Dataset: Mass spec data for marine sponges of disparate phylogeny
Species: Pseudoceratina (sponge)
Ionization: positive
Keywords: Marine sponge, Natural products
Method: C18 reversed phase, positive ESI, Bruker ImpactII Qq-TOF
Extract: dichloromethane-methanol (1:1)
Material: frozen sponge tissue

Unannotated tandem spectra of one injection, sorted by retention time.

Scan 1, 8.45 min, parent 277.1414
{100.076[10]; 197.968[6]; 199.966[13]; 275.080[100]; 277.142[21]}

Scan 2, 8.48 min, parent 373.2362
{208.145[10]; 209.129[29]; 218.129[19]; 275.177[24]; 292.202[52]; 293.187[15]; 302.187[38]; 373.235[100]}

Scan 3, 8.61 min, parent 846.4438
{119.086[100]; 120.089[10]; 135.081[35]; 281.138[13]; 415.211[84]; 416.215[22]; 432.238[43]; 433.242[10]; 437.194[55]; 438.197[14]}

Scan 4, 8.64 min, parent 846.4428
{119.086[100]; 120.090[9]; 135.081[37]; 281.139[11]; 415.212[84]; 416.216[21]; 432.239[43]; 433.242[10]; 437.195[47]; 438.197[12]}

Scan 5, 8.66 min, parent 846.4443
{119.086[100]; 120.089[10]; 135.081[33]; 281.139[11]; 415.212[79]; 416.216[20]; 432.239[41]; 433.242[11]; 437.194[46]; 438.198[12]}

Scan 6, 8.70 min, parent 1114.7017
{292.881[48]; 294.879[100]; 296.877[41]; 319.875[14]; 418.907[28]; 436.935[44]; 438.933[98]; 440.931[41]; 445.917[23]; 802.820[20]}

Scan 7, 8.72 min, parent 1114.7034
{292.881[50]; 294.879[99]; 296.877[42]; 319.874[15]; 418.907[28]; 436.934[46]; 438.933[100]; 440.931[43]; 445.918[22]; 802.821[18]}

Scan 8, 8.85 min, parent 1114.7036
{292.880[47]; 294.879[100]; 296.877[40]; 319.875[15]; 418.907[24]; 436.934[45]; 438.932[87]; 440.931[40]; 445.918[21]; 802.821[21]}

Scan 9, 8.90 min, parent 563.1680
{226.217[100]; 227.220[13]; 276.886[6]; 278.884[13]; 280.882[6]; 335.960[18]; 337.958[35]; 339.956[12]; 561.168[20]; 563.167[43]}

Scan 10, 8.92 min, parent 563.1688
{226.216[100]; 227.220[16]; 276.885[7]; 278.884[12]; 280.882[4]; 335.959[15]; 337.957[38]; 339.956[14]; 561.167[22]; 563.165[43]}

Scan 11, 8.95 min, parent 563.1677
{226.217[100]; 227.220[15]; 276.885[7]; 278.884[13]; 280.883[6]; 335.960[16]; 337.958[34]; 339.956[13]; 561.169[19]; 563.167[43]}

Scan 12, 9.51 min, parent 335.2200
{95.061[5]; 335.219[100]}

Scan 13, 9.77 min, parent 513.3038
{184.074[10]; 513.304[100]}

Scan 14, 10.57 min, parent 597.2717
{341.304[6]; 537.249[17]; 538.251[7]; 597.271[100]}

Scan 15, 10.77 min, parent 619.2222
{83.049[21]; 91.054[9]; 98.985[9]; 119.085[51]; 127.015[18]; 179.047[13]; 181.026[28]; 375.135[9]; 598.344[8]; 619.222[100]}

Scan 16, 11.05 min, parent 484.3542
{98.984[47]; 173.021[39]; 188.118[10]; 313.310[12]; 340.238[12]; 358.248[40]; 359.251[9]; 400.296[39]; 401.299[12]; 484.353[100]}

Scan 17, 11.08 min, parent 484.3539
{98.984[55]; 173.021[43]; 188.118[12]; 313.309[11]; 340.239[13]; 358.248[43]; 359.252[13]; 400.296[41]; 401.299[14]; 484.353[100]}

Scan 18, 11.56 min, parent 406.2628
{124.087[8]; 136.043[18]; 182.048[100]; 183.051[7]; 184.044[5]; 406.264[14]}

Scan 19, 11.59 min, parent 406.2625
{124.086[5]; 136.043[23]; 182.048[100]; 183.051[6]; 184.044[4]; 406.262[16]}

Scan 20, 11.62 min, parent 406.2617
{124.087[8]; 136.042[19]; 182.048[100]; 183.051[7]; 406.262[14]}

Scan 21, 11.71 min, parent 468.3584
{95.060[6]; 228.149[5]; 246.196[7]; 258.195[5]; 426.312[15]; 427.315[4]; 468.359[100]}

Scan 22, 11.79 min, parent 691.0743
{175.112[16]; 223.147[13]; 225.163[17]; 243.175[14]; 281.190[17]; 299.201[16]; 423.215[45]; 427.113[21]; 611.146[19]; 691.074[100]}

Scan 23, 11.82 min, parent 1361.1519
{423.215[6]; 427.114[7]; 551.127[10]; 611.149[39]; 612.151[10]; 691.075[100]; 692.078[25]; 693.073[95]; 694.077[24]; 1361.156[6]}

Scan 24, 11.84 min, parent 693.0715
{175.111[23]; 225.163[19]; 243.173[17]; 281.189[20]; 299.200[28]; 423.215[49]; 427.113[25]; 611.148[26]; 691.074[96]; 693.072[100]}

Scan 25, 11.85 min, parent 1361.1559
{423.216[7]; 427.113[7]; 551.127[8]; 611.148[40]; 612.152[11]; 691.073[100]; 692.078[26]; 693.073[91]; 694.077[25]; 1361.156[6]}

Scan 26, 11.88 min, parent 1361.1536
{423.214[8]; 427.113[8]; 483.236[5]; 551.127[9]; 611.148[40]; 612.151[12]; 691.074[100]; 692.077[26]; 693.072[96]; 694.076[24]}

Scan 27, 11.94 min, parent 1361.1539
{423.214[7]; 427.112[7]; 551.127[9]; 611.148[39]; 612.150[11]; 691.074[100]; 692.077[28]; 693.072[98]; 694.077[21]; 1361.154[4]}

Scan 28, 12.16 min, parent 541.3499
{95.086[5]; 184.073[43]; 369.336[100]; 370.340[26]; 538.386[10]; 539.391[4]}

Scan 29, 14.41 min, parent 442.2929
{331.226[8]; 440.313[8]; 442.292[100]}

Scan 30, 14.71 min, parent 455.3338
{85.029[9]; 455.334[100]}
